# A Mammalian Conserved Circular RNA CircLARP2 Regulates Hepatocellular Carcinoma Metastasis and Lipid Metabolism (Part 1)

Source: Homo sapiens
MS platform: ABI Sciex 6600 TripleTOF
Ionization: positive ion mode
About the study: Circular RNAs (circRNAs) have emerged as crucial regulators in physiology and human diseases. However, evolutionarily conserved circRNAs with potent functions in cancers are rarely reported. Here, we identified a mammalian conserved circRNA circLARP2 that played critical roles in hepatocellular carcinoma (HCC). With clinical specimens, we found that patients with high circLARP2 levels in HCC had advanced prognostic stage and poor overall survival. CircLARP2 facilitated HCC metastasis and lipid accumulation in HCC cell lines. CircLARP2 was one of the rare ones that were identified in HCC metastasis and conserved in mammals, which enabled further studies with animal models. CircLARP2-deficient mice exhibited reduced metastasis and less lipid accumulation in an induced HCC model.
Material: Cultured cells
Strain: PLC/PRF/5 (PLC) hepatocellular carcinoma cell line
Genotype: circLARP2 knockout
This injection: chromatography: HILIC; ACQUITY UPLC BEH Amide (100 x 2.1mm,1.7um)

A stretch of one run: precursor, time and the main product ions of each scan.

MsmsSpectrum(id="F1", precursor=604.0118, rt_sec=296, m_z=[136.939, 162.050, 178.026, 193.998, 202.966, 218.944, 260.021, 276.003, 284.974, 300.948, 326.050, 342.031, 358.010], I=[10, 5, 85, 62, 4, 7, 15, 9, 10, 8, 9, 100, 36])

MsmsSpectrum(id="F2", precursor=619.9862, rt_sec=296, m_z=[136.941, 178.022, 193.994, 218.939, 260.030, 276.003, 284.974, 300.946, 342.026, 358.004, 373.974], I=[8, 37, 100, 7, 6, 18, 5, 9, 43, 73, 14])

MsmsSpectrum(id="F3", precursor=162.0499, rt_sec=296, m_z=[56.047, 84.044], I=[33, 100])

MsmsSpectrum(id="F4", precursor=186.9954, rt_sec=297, m_z=[104.994], I=[100])

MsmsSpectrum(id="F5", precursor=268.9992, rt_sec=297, m_z=[104.992], I=[100])

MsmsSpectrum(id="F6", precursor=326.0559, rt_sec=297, m_z=[104.992, 162.050], I=[7, 100])

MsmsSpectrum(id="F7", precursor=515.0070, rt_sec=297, m_z=[104.992, 186.995, 268.998], I=[18, 88, 100])

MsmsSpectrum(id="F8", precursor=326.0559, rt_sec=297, m_z=[162.050], I=[100])

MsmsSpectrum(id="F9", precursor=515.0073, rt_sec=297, m_z=[104.991, 186.995, 268.998], I=[16, 79, 100])

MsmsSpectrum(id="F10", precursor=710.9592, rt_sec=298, m_z=[136.941, 202.968, 218.950, 268.998, 284.970, 300.948, 366.980, 382.944, 383.109, 432.997, 448.978, 464.952, 530.984, 546.943], I=[7, 7, 12, 12, 100, 76, 15, 30, 7, 6, 50, 40, 7, 8])

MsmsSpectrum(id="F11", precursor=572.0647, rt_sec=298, m_z=[104.991, 162.050, 244.046, 269.005, 326.053], I=[9, 48, 10, 6, 100])

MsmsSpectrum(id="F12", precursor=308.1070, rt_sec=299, m_z=[104.991, 107.007, 167.032, 226.043, 226.100, 248.029], I=[4, 4, 100, 41, 7, 5])
